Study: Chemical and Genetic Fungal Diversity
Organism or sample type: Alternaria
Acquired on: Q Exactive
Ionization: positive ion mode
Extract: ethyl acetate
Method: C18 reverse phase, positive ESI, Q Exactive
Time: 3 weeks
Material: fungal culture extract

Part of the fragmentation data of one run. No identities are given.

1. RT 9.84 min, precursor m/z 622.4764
msms <- data.frame(m_z = c(622.4783, 317.2079, 318.2112, 342.2405, 95.0853, 81.0698),
  rel_int = c(100, 71, 6, 5, 4, 3))

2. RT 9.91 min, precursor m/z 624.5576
msms <- data.frame(m_z = c(308.2939, 326.3044, 62.0601, 319.2232, 309.2990, 306.2785),
  rel_int = c(100, 18, 17, 9, 9, 4))

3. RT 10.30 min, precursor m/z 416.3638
msms <- data.frame(m_z = c(151.0750, 416.3637, 191.1063, 150.0673, 152.0824, 164.0829, 177.0907),
  rel_int = c(100, 61, 29, 27, 12, 5, 4))

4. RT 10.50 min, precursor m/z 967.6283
msms <- data.frame(m_z = c(967.6224, 685.3735, 523.3230, 405.1357, 686.3739, 347.0940, 805.5768, 339.2875, 91.0409, 85.0303, 97.0305, 95.0874, 81.0717, 365.1048, 243.0837),
  rel_int = c(100, 52, 17, 11, 7, 6, 5, 4, 3, 3, 3, 3, 2, 2, 2))

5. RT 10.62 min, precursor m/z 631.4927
msms <- data.frame(m_z = c(474.3121, 586.4369, 418.2494, 530.3748, 631.4885, 475.3154, 362.1872, 587.4403, 531.3774, 419.2530, 57.0701, 319.2232, 375.2497, 306.1241),
  rel_int = c(100, 47, 45, 44, 25, 21, 15, 12, 10, 8, 5, 5, 4, 4))

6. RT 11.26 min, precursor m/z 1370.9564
msms <- data.frame(m_z = c(495.2644, 663.4511, 551.3270, 439.2017, 607.3892, 496.2678, 664.4545, 552.3304, 608.3929, 383.1394, 440.2051, 708.5072),
  rel_int = c(100, 63, 52, 43, 42, 28, 23, 15, 15, 13, 10, 8))

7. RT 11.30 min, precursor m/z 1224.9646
msms <- data.frame(m_z = c(306.2783, 495.2645, 282.2784, 439.2018, 551.3272, 324.2887, 607.3893, 663.4512, 300.2888, 383.1394, 496.2680, 307.2834, 552.3299, 327.0771, 440.2050, 608.3923, 664.4547),
  rel_int = c(100, 94, 64, 50, 41, 30, 30, 22, 22, 21, 13, 8, 7, 6, 6, 5, 5))

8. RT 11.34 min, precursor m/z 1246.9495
msms <- data.frame(m_z = c(584.4995, 685.4324, 585.5027, 686.4368),
  rel_int = c(100, 23, 18, 5))

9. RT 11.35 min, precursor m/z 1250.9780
msms <- data.frame(m_z = c(306.2784, 495.2647, 308.2939, 439.2020, 324.2887, 551.3275, 607.3895, 663.4515, 326.3044, 383.1397, 496.2680, 307.2834, 608.3930, 664.4551, 552.3311, 327.0767, 588.5333, 309.3009, 440.2056),
  rel_int = c(100, 72, 59, 39, 37, 35, 35, 27, 23, 17, 12, 9, 7, 7, 6, 5, 5, 5, 5))

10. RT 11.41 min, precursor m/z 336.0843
msms <- data.frame(m_z = c(229.9590, 238.9958, 313.0687, 336.0848, 295.0574, 233.9906, 280.0219, 187.9850, 211.0006, 257.0067, 169.9748, 230.9624, 290.0520),
  rel_int = c(100, 38, 35, 34, 19, 16, 12, 11, 11, 9, 6, 6, 5))

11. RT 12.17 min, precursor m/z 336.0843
msms <- data.frame(m_z = c(229.9589, 313.0686, 336.0845, 238.9952, 295.0580, 233.9903, 257.0060, 211.0007, 290.0530, 187.9848, 280.0223, 314.0687, 215.9796, 169.9742),
  rel_int = c(100, 46, 38, 30, 26, 16, 10, 9, 9, 8, 8, 6, 5, 4))

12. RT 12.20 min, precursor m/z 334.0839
msms <- data.frame(m_z = c(293.0576, 288.0522, 270.0417, 334.0840, 311.0682, 158.9735, 294.0601, 287.0554, 252.0303, 289.0554, 271.0444, 176.9840, 292.0612),
  rel_int = c(100, 81, 75, 44, 25, 11, 9, 9, 7, 6, 6, 5, 4))

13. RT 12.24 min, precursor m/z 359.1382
msms <- data.frame(m_z = c(272.0800, 295.0958, 290.0904, 318.1116, 254.0691, 277.0849, 273.0838, 313.1068),
  rel_int = c(100, 40, 36, 14, 11, 8, 7, 5))

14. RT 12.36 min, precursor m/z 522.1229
msms <- data.frame(m_z = c(335.1658, 333.1495, 376.1923, 336.1686, 499.1080, 331.1337, 375.7557, 481.0969, 522.1265, 453.7286, 353.1741),
  rel_int = c(100, 28, 14, 10, 9, 7, 6, 6, 4, 4, 4))

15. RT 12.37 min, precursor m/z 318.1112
msms <- data.frame(m_z = c(272.0802, 272.8542, 290.0905, 254.8436, 276.8964, 253.8801, 295.0956, 244.8594, 295.8677, 215.9010, 254.0692, 197.8905, 277.8591, 267.8982, 278.0490, 273.0840, 198.8541, 277.0496, 113.9635, 294.9078, 226.8489, 318.1138, 235.8691, 277.0870, 266.9125, 214.8953),
  rel_int = c(100, 70, 33, 31, 29, 26, 25, 25, 20, 12, 11, 10, 9, 7, 6, 6, 6, 5, 5, 5, 5, 5, 5, 5, 4, 4))

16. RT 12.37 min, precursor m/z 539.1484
msms <- data.frame(m_z = c(475.1064, 419.1171, 457.0958, 329.1767, 493.1161, 498.1219, 476.1052, 309.1513, 347.1894, 327.1602, 226.8930, 417.1006, 307.1340, 113.0594, 431.1159),
  rel_int = c(100, 41, 25, 24, 22, 19, 13, 13, 12, 10, 9, 8, 8, 7, 6))

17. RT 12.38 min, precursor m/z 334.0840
msms <- data.frame(m_z = c(293.0575, 288.0522, 270.0417, 311.0681, 334.0840, 158.9735, 294.0605, 252.0303, 289.0551, 271.0443, 176.9841),
  rel_int = c(100, 78, 72, 28, 15, 11, 10, 7, 6, 6, 4))

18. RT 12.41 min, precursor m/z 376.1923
msms <- data.frame(m_z = c(335.1656, 333.1496, 376.1912, 336.1692, 334.1550, 331.1342, 255.0663),
  rel_int = c(100, 25, 16, 15, 10, 6, 5))
